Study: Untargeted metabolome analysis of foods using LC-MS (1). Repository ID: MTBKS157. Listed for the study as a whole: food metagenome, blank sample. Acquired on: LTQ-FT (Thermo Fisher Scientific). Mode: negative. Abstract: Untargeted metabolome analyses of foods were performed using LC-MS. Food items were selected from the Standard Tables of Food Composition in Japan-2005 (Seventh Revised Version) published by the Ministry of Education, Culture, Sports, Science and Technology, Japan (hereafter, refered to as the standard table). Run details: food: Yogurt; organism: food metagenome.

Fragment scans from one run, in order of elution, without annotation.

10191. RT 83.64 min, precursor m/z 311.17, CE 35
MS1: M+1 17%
167.1252:2 183.0085:87 184.0512:18 185.0450:2 197.1149:10 198.2172:5 199.1083:4 211.2261:3 224.9905:8 227.1254:2 239.1550:4 247.2078:5 253.2340:7 265.0274:5 267.2571:34 269.3121:2 273.1255:2 273.9706:2 283.3455:4 293.1863:100 294.0289:6 295.1041:5

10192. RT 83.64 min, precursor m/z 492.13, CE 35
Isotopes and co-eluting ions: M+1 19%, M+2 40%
202.8518:2 385.1973:1 404.1451:1 445.1838:4 445.9005:2 454.1917:43 455.2495:12 456.2211:100 457.0811:5 474.2859:4 475.1181:2 482.3802:1

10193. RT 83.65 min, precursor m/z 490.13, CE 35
293.0583:1 343.0208:1 443.4775:1 444.2338:2 452.3620:2 454.3224:100 455.2906:2 471.2929:3 472.2136:3 473.0142:2 480.8658:2

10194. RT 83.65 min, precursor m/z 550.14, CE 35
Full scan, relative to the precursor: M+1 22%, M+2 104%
201.8918:10 218.0503:4 219.8047:52 250.8877:2 286.1247:3 299.8355:1 337.3652:1 341.3771:2 404.1918:1 454.2892:100 460.0146:3 495.2409:2 504.1411:2 506.1891:9 512.1216:3 513.5107:6 514.1983:28 521.4655:2 522.3312:2 531.6540:4 532.3408:8 540.3150:3

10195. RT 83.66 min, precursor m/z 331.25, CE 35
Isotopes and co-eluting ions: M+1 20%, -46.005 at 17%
272.0738:1 285.1442:5 287.0873:9 289.2363:2 295.3352:4 311.1678:2 313.2894:100 315.2234:5 317.0858:1

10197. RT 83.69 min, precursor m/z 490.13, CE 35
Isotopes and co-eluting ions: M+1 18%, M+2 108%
377.1376:2 443.4203:1 452.1504:6 454.2338:100 455.2787:2 471.5309:2 472.2166:2

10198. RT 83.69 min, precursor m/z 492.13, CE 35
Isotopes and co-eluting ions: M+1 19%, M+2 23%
297.7593:2 445.2049:2 446.5356:3 447.9351:3 454.2429:67 455.5013:30 456.3203:100 457.5249:2 470.0530:1 472.2939:1 474.0178:5 475.4094:3

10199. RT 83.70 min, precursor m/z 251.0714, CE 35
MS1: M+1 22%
95.0938:14 96.8818:30 136.8826:12 138.9364:10 149.0028:20 160.9570:10 183.1713:23 185.1674:8 191.0879:23 195.2259:12 203.1928:14 206.1251:35 207.1140:86 208.0764:51 209.1825:38 212.7876:13 214.9041:100 215.8599:7 222.0555:62 223.0387:22 233.2379:59 235.1495:39

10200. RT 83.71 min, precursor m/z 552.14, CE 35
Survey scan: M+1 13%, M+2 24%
166.8743:5 194.9964:5 201.9067:11 203.7730:8 219.8518:7 221.0321:12 221.8958:44 282.0254:4 455.4063:32 456.3743:100 491.8680:5 504.1265:4 505.1415:6 506.0508:21 507.8063:9 513.3511:4 514.2108:9 515.2178:11 516.2379:40 524.6718:3 534.4581:6 536.7236:4

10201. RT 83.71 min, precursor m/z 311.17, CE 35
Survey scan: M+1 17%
153.1491:2 169.1753:2 169.9949:6 183.0206:74 184.0606:13 184.9135:2 197.1331:6 198.1764:4 211.8933:2 213.0527:2 227.1948:4 229.2108:1 239.2085:5 243.0514:2 247.2302:5 249.1407:11 251.2102:2 253.3120:5 265.0118:2 267.3299:20 269.2701:6 293.2707:100

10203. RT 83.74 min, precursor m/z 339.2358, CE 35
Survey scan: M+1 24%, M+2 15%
170.1394:4 183.0748:20 184.1208:2 197.1357:2 240.2641:2 255.0378:1 267.2074:3 281.9522:2 292.8200:1 294.3488:2 294.9892:11 296.1304:2 303.1334:3 311.2622:3 321.2599:100 322.0737:1

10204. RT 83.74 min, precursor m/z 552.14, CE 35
201.8400:3 203.9304:13 219.8077:15 220.8415:5 221.8946:56 275.8612:5 433.8863:4 454.1011:11 455.3926:41 456.3881:100 495.1907:6 505.2220:6 506.5535:17 507.2364:13 508.3708:4 514.2521:6 515.6776:19 516.3253:42 521.6290:3 533.7468:18 534.5223:7 542.8610:9

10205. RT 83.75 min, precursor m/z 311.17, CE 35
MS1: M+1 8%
100.9650:2 170.1155:4 183.0945:98 184.1001:21 185.1060:2 186.1866:1 197.0501:10 198.0867:7 224.9899:6 226.0656:2 239.1436:11 240.2158:3 247.2615:5 249.9904:2 255.0844:2 257.2781:4 264.9571:3 267.2000:34 275.2275:3 281.2732:1 293.1812:100 295.3545:3

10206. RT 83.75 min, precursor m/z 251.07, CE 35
96.9252:19 113.1378:6 127.1166:12 143.1730:8 161.0084:29 169.0895:9 181.0153:10 194.9632:14 197.1506:11 207.0634:84 209.2047:100 214.8471:11 220.2728:7 221.9699:7 223.1552:38 233.2558:61

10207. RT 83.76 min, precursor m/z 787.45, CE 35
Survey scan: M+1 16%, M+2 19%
440.0252:1 441.2172:3 454.2507:8 456.2244:100 457.1283:24 463.5526:3 584.9085:2 650.5464:2 698.1124:1 706.5575:8 716.0082:2 740.7482:2 741.9537:4 744.0533:1 744.8411:3 748.3087:4 749.3270:3 750.5827:14 751.3932:8 764.1318:5 768.8675:3 770.1535:2

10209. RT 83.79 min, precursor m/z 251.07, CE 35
96.9206:16 101.0110:12 125.0543:14 136.9421:8 151.1009:23 166.0740:7 167.0897:10 169.1072:12 182.8006:16 184.7939:19 191.0312:24 192.1121:9 200.9343:12 205.2365:19 206.9950:100 209.0420:18 214.7613:74 220.9820:24 223.1942:67 231.0354:10 232.9966:79 235.2360:7

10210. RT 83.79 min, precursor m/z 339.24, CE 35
169.9361:1 183.0103:20 184.0211:4 198.0359:2 199.1695:2 210.8912:1 239.1012:3 255.2121:2 268.9996:2 275.0183:2 294.8104:6 296.0982:1 297.1271:1 321.3118:100 322.2099:1 323.3434:22

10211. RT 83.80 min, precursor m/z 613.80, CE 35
267.7820:7 349.1396:4 350.3884:11 371.0581:8 385.0414:16 388.8129:7 411.0816:12 425.1495:17 440.9287:4 483.9619:8 517.4141:23 518.1960:5 526.6634:16 528.1827:6 529.1297:6 540.3867:6 556.4016:15 567.3511:100 568.8270:7 578.6192:12 595.3355:97 596.3140:7

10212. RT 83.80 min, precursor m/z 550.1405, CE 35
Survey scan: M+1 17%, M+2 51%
203.8475:6 219.8744:17 220.9061:6 221.8165:58 409.0804:4 432.2872:5 438.2939:4 454.2860:9 455.2012:12 456.2861:100 462.0850:3 469.2526:6 478.5219:7 479.4854:9 506.1223:7 507.4836:9 514.0070:9 515.3162:23 516.3370:36 533.4743:15 534.3708:14 536.5324:4

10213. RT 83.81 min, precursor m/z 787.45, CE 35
385.0845:1 411.3052:2 416.8893:2 440.8937:1 442.2974:3 454.3414:20 456.1672:100 457.1790:22 467.3748:1 643.4039:3 647.4645:4 673.2855:2 709.7252:2 718.8980:1 726.3234:2 732.6278:1 748.5812:1 749.5961:9 750.3754:5 751.5533:7 764.0181:1 769.1031:4

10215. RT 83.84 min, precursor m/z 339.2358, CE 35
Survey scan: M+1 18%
168.9899:1 169.9919:1 183.0423:25 183.8990:5 197.0783:1 198.0890:1 239.1885:1 275.1478:3 281.2174:1 293.2397:1 295.2468:9 303.0620:3 311.2985:1 321.2877:100 322.0107:2 323.2568:19

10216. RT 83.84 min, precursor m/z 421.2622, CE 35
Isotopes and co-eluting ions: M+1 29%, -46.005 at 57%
134.9048:14 138.9404:7 152.9910:15 311.3326:13 317.1038:10 321.2012:12 322.1107:21 331.1007:7 339.3854:27 341.2292:9 345.4127:17 347.4197:8 352.0608:6 353.7384:23 360.9847:10 364.8553:7 375.1247:30 376.0308:9 377.0250:25 385.3612:11 395.7904:8 403.2185:100

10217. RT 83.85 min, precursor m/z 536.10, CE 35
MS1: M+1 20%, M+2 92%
200.9452:5 281.8997:5 335.1724:4 359.2082:6 392.0657:9 397.0128:9 409.1420:9 427.2885:8 428.2551:6 446.2120:14 448.3308:11 468.4460:6 480.1694:4 489.4011:5 490.0319:6 492.2827:7 497.1518:7 498.2037:24 499.4536:18 500.0939:100 501.2203:6 518.4135:9

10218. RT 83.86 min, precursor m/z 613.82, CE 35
262.8466:21 268.9073:18 271.0491:18 300.1507:27 335.3151:17 401.1420:49 443.3663:25 486.2859:49 495.5119:22 522.9289:50 525.5516:30 539.0001:23 552.3451:21 567.3325:100 569.5186:53 570.4468:22 575.3973:19 595.1573:57 595.7803:25 596.4112:31 599.1769:20 604.5477:35

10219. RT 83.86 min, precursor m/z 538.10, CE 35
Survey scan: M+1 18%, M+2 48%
208.8325:8 222.0904:5 258.8167:5 262.8442:5 283.0588:5 331.9640:5 408.0825:7 412.4886:12 425.2928:8 436.0803:14 446.2587:12 448.1979:6 451.7341:5 463.5367:8 478.3845:4 482.3050:8 492.0088:9 493.5445:7 500.0950:42 502.0710:100 520.1052:23 521.1545:8

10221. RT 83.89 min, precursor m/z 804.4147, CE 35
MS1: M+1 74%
270.2858:2 328.0485:3 410.2617:4 424.4698:4 437.2159:18 480.4210:37 490.3519:3 522.4503:35 606.3815:26 624.3664:100 686.5436:3 708.1174:3 720.3007:4 729.8504:2 742.5729:7 743.3926:5 758.1396:27 758.7729:2 761.3312:14 768.9698:6 783.9799:5 786.0582:7

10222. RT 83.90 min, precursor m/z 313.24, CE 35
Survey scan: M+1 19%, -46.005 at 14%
114.9983:1 152.9569:2 171.9836:4 183.1565:7 185.1732:6 196.1767:2 199.1149:21 209.0117:3 213.1145:2 229.0537:6 239.0401:3 241.1805:5 251.3087:35 253.2831:15 267.1276:20 269.1655:33 277.3121:3 278.1160:1 285.2134:3 295.1995:100 296.0176:1 297.3412:8

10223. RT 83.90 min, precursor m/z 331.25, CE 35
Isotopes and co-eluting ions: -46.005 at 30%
151.9354:2 188.7719:3 199.1141:3 200.9959:5 227.2769:5 235.0208:4 241.2538:6 263.2423:2 267.2673:6 268.2401:6 269.2007:2 275.0831:3 279.0990:6 285.2883:6 287.3132:16 295.1787:9 295.9908:4 311.2987:5 313.2375:100 314.1335:3 315.1442:6 325.1161:6

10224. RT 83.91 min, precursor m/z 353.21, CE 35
183.1903:5 184.1653:2 197.1189:3 229.2316:1 239.0199:3 241.1409:2 259.2615:11 283.1381:1 290.9921:3 303.0925:1 307.2999:3 308.9850:6 311.7893:2 316.7694:3 317.3833:2 325.2778:1 335.2481:100 336.0014:7 337.3227:15

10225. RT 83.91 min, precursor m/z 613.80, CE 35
226.9945:9 282.0292:28 332.8105:13 335.2913:22 337.9760:8 361.2048:21 386.8806:12 395.0692:12 423.2724:12 485.2435:14 513.3414:8 515.4001:10 517.3782:13 529.8807:19 567.1691:100 567.9243:65 569.6245:16 575.2778:17 577.2457:8 578.3585:17 595.2954:96 595.9155:10

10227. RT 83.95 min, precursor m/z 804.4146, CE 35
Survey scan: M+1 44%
283.2675:77 295.1924:2 322.1570:4 333.0091:3 419.1506:4 437.4669:22 446.4453:3 473.0281:4 480.3538:72 522.4551:23 544.4715:6 564.4323:16 571.4189:5 606.4321:43 624.4624:100 732.1117:4 742.5488:8 758.5374:23 760.9886:3 768.4162:3 772.9799:25 786.0090:12

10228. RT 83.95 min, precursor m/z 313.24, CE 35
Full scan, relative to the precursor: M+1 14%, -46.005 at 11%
182.9996:7 185.0693:7 197.1967:11 213.2549:2 219.0471:2 226.7526:2 241.2124:4 248.8153:4 251.1475:14 253.1595:13 255.3052:3 267.2152:14 269.2134:28 270.2435:4 276.0889:2 277.2038:3 281.0729:3 285.3587:2 295.1717:100 295.8707:2 297.3020:9 297.9853:3

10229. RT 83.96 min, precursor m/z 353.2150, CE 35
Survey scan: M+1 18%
157.1627:1 241.0296:3 259.1939:11 265.0705:3 269.3306:6 281.0908:2 283.3399:2 289.7160:1 291.1049:1 293.1788:2 303.2694:2 305.3042:1 309.1739:5 310.2130:2 311.3138:2 316.0422:2 319.0304:1 321.2375:4 325.2394:1 335.2751:100 336.0773:3 337.2914:22

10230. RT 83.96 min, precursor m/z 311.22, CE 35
169.9662:5 181.1755:3 183.0496:90 184.1428:16 195.1986:3 198.0209:4 211.1977:3 212.2286:2 225.1537:5 227.1558:3 233.2721:2 239.2877:6 240.1647:2 243.0219:3 247.2459:4 248.2208:2 249.3085:19 251.2980:4 252.8939:4 267.2661:14 293.2541:100 294.2455:2

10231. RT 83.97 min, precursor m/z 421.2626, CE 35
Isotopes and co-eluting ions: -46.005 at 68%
155.0042:9 195.9921:7 213.2011:12 235.1174:6 271.0828:16 323.3753:8 331.2228:24 335.2287:7 339.3119:7 345.2643:12 347.0681:10 349.3701:5 357.3200:100 375.2707:48 377.0606:31 377.6992:7 384.2186:7 385.2874:20 385.9485:40 401.0924:6 403.3761:57 404.1900:14

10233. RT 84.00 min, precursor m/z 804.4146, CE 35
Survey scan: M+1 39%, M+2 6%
280.2422:2 283.2560:51 322.3920:2 444.0684:1 473.5317:1 480.4164:77 492.4907:2 504.2554:2 522.2890:27 556.6004:2 564.5140:10 587.0559:2 606.4139:24 607.0369:1 624.4164:100 714.6420:2 728.4781:3 742.4521:1 750.0831:3 758.4740:12

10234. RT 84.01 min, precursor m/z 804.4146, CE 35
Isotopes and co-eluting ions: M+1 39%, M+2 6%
283.3504:64 437.3881:3 472.9205:5 480.4279:100 481.5104:30 522.4038:24 523.5968:17 564.5975:7 567.5738:2 606.4157:59 617.9707:3 621.3477:2 624.4490:65 625.4943:30 643.3771:3 687.4451:4 701.2466:3 758.6088:21 759.5253:3 770.8043:6 786.2905:5 789.8793:4

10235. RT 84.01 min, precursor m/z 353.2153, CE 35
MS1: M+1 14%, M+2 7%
180.8017:1 183.0038:3 199.0692:1 207.0561:1 227.0204:2 241.2502:1 254.7404:3 266.9662:2 291.3128:2 303.2629:2 307.2361:2 309.1544:3 311.2469:3 317.6686:5 319.0171:2 323.1754:1 324.3520:2 325.2217:2 335.3112:100 336.2272:3 337.2955:30

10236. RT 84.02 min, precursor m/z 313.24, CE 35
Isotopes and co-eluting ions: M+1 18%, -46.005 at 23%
125.1379:15 185.2099:4 197.1762:36 226.9997:4 241.0602:6 244.9861:3 253.2971:14 254.9958:5 267.3209:29 271.2688:8 293.7396:4 295.1985:100

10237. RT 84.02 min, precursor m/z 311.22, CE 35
97.0542:2 171.1324:2 183.0370:65 184.0157:17 185.1680:3 197.0283:8 198.0030:5 198.9040:2 211.1217:2 212.0003:3 225.2311:6 226.1305:2 239.1212:5 240.2322:1 241.2288:2 247.2120:5 249.2740:15 265.1913:4 269.3202:2 281.1381:4 293.2446:100 294.2273:2

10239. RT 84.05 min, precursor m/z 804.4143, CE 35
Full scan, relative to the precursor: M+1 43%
284.2452:17 322.0916:8 437.6728:2 480.3636:60 481.4438:23 491.2212:4 518.0776:3 522.3138:64 523.1697:5 564.3913:9 578.1826:3 606.4719:29 607.3088:20 624.4279:100 625.4210:25 642.1431:6 698.1725:3 735.9263:8 758.3615:12 768.2442:6 768.9778:2 778.1403:2

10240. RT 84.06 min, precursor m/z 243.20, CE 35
72.8958:1 93.0885:2 97.0621:1 127.0893:2 129.1512:1 130.8409:2 165.0087:3 175.1346:2 181.1690:23 183.0098:5 197.2316:36 199.1857:21 200.0764:2 202.9730:2 207.1850:7 213.1344:2 215.0307:6 223.2660:7 225.1437:100 225.9921:12 227.0933:20

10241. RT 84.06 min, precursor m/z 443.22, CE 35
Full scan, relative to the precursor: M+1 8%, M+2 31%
139.1036:9 143.0331:9 187.0966:14 203.9811:10 213.2359:10 258.9829:8 336.9044:10 339.4220:10 341.3173:9 349.1465:13 353.3782:67 362.3420:12 370.0711:9 383.3484:13 387.4240:50 396.7566:19 397.4320:13 399.2990:14 403.3315:10 406.1627:10 407.1978:28 425.1488:100

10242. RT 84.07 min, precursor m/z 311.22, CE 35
94.8864:1 129.0085:2 170.0210:1 182.9747:94 184.0205:14 185.1283:3 197.1058:12 197.9328:7 211.1689:3 212.0046:2 225.9995:4 239.2166:7 240.0539:1 249.3103:16 253.1994:3 253.8687:3 263.0978:4 265.0972:2 267.2950:31 281.0566:2 283.3005:7 293.2169:100

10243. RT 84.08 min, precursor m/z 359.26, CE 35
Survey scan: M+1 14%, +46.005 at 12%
173.1339:1 209.0710:1 297.2899:1 313.0165:2 314.9962:3 325.2932:2 339.3177:2 340.3361:3 341.3868:100 343.2196:13

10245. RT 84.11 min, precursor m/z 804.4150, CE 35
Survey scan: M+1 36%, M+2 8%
283.2951:97 322.0245:7 419.3277:3 457.4789:4 474.2309:3 480.4202:100 481.5479:23 512.5944:7 522.4636:29 523.3093:7 564.4063:9 576.4688:3 589.4666:4 606.4891:45 607.2198:6 624.4020:97 625.4490:55 739.8710:4 758.4999:8 759.4891:5 786.5812:4 788.2457:9

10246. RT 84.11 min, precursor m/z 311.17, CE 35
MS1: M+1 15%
155.1592:1 156.9441:2 170.0837:2 181.2197:3 183.0569:66 184.1241:17 195.0722:2 197.0357:6 197.9839:2 212.2389:2 223.2106:2 237.1880:2 249.2928:11 250.9885:2 253.1672:1 263.1446:1 265.2231:2 267.2838:26 275.0557:3 283.1582:3 291.0824:2 293.2088:100

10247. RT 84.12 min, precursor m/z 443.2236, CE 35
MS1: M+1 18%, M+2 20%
173.0535:7 201.1444:19 259.3198:35 313.2457:15 325.0988:8 327.3279:8 337.2875:31 341.2857:8 345.3926:8 348.4155:12 363.2271:13 371.3395:9 381.2549:36 382.8170:15 387.3460:100 389.4178:10 396.2870:13 397.1505:56 399.1754:86 408.1309:15 425.1079:35 425.7504:19

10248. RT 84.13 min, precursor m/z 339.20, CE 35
155.0814:1 183.0426:23 183.9610:4 197.1052:3 239.0761:2 245.1399:2 275.3100:3 283.1469:1 291.2449:1 295.2321:11 311.1042:1 321.3135:100 322.3062:3 323.2955:15

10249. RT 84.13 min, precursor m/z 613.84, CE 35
269.9201:36 270.7112:16 353.4348:17 389.1331:21 405.3504:22 414.4714:52 432.2505:24 467.2548:45 483.5199:79 495.4691:58 523.0941:28 544.9919:18 546.5528:19 547.2945:13 551.5274:17 567.2953:100 575.4102:90 576.2863:17 579.5610:31 580.9933:37 594.9248:73 596.3538:49

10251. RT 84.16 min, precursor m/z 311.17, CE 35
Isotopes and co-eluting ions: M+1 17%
128.9094:3 140.9211:2 182.9971:94 183.9517:17 197.0755:11 209.0293:4 210.9890:3 212.1545:3 213.0400:4 224.9927:5 226.1083:2 237.2359:2 239.2112:5 247.2974:8 249.2931:12 253.2213:3 265.2242:5 267.3265:26 283.1996:4 293.1850:100 293.9097:3 295.3306:3

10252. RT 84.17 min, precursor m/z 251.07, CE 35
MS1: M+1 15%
99.0403:6 110.9786:14 113.0339:3 148.0323:7 160.8268:25 167.1976:4 178.8721:4 183.0835:32 188.7793:6 190.8606:3 193.1896:8 194.2133:12 195.0855:59 197.0654:4 207.0213:100 209.1882:59 210.8713:8 212.7506:3 215.0340:16 216.0790:11 222.8609:40 235.0702:34

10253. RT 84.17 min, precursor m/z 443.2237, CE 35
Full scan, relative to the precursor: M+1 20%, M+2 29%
237.0717:21 245.1982:14 253.2796:30 271.1098:27 295.3629:20 313.3284:21 324.1772:28 325.1785:14 329.2680:17 335.2444:16 337.3295:32 341.1335:17 353.2809:91 355.1240:33 359.4354:35 388.3976:36 397.3482:51 398.2993:38 399.3677:30 406.0305:45 424.2398:29 425.1346:100

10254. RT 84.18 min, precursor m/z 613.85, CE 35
301.2382:10 310.8918:14 341.1055:13 369.2712:12 437.2381:5 456.3222:15 461.4175:15 507.4038:15 517.8547:6 524.2015:13 539.4103:14 553.4582:11 560.1979:18 567.3384:58 568.4150:8 569.5593:5 571.9111:14 577.6037:15 593.1683:19 595.1702:100 597.0626:8 604.5732:19

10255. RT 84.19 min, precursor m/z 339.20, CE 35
169.9993:4 183.0616:17 184.1138:3 197.1273:2 211.1118:1 267.2689:1 271.0647:1 274.9338:1 279.2630:3 295.3356:15 321.2595:100 323.3712:20

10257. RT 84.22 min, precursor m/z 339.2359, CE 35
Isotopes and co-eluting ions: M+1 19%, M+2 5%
156.0960:1 183.0530:21 183.8929:3 197.0763:4 239.1670:2 245.2375:1 255.0508:3 279.2553:1 297.0978:2 311.1954:1 321.2654:100 322.8350:5

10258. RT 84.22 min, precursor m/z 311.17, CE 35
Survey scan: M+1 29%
97.0659:3 140.9138:2 169.1884:2 169.9421:3 182.9813:100 184.1533:17 197.1596:7 209.1254:3 212.2308:4 224.9719:3 239.0294:5 241.1868:3 243.1579:8 247.2490:9 249.2910:12 253.2182:3 267.2177:32 267.8815:4 269.2966:4 275.1639:7 283.2020:9 293.2847:97

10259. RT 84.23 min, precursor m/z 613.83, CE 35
297.3544:19 408.3752:26 441.3962:32 445.5434:34 455.1647:12 469.3132:20 470.9203:34 507.5750:13 511.6673:73 533.4809:16 540.1241:18 547.2140:28 552.6415:19 553.3212:18 558.4511:50 566.9545:57 570.0599:20 571.4290:13 572.1147:39 575.1676:30 577.2753:100 578.3389:68

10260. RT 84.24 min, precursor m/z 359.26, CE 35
241.0826:1 247.2818:1 291.1735:1 301.3559:1 315.1927:3 322.2261:1 325.2891:4 340.1055:5 341.3472:100 342.3377:1 343.2668:7 357.0408:1

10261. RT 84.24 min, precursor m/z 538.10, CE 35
179.9240:14 182.8531:6 259.0900:12 275.3393:14 295.0615:5 315.6970:5 414.1895:12 422.2928:5 425.2548:11 446.3318:15 462.2875:6 481.4586:6 484.2402:8 492.3040:7 494.0918:10 499.4518:11 500.1401:38 501.2583:20 502.1933:100 519.6750:31 520.4847:6 521.1175:9
